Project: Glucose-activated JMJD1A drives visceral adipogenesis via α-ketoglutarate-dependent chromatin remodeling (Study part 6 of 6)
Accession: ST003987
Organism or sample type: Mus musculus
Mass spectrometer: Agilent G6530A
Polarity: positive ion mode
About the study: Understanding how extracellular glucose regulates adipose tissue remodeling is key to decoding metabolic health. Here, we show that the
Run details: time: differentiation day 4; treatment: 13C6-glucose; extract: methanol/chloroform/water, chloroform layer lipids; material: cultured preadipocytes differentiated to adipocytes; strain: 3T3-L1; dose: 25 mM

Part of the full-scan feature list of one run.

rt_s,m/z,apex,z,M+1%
735,168.123,3.0e2,-,-
735,528.488,2.6e2,-,-
735,362.340,2.6e2,-,-
735,116.106,4.1e2,-,-
735,804.633,3.0e2,-,-
735,144.101,2.6e2,-,-
736,741.554,3.8e2,-,-
736,125.068,3.0e2,-,-
736,773.585,3.0e2,-,-
736,124.092,3.0e2,-,-
737,798.617,7.0e2,-,-
737,174.127,4.4e2,-,-
737,281.207,3.5e2,-,-
737,373.262,2.9e2,-,-
737,105.065,2.8e2,-,-
738,122.094,3.4e2,-,-
738,406.217,2.9e2,-,-
739,568.498,3.3e2,1,50
739,466.496,7.7e2,1,40
739,312.326,7.2e2,1,28
739,596.558,4.4e2,-,-
739,199.171,3.6e2,-,-
739,339.287,3.1e2,-,-
739,718.560,2.6e2,-,-
740,314.270,8.3e2,-,-
740,597.564,5.4e2,-,-
740,600.512,4.5e2,-,-
740,315.272,3.8e2,-,-
740,133.085,3.8e2,-,-
740,320.294,3.1e2,-,-
740,781.581,2.7e2,-,-
740,155.108,2.6e2,-,-
740,589.478,2.5e2,-,-
741,567.494,6.5e2,-,-
741,599.566,5.9e2,1,43
741,568.506,3.5e2,1,48
741,311.310,2.6e2,-,-
741,592.550,1.1e3,-,-
741,316.281,5.6e2,-,-
741,102.091,5.0e2,-,-
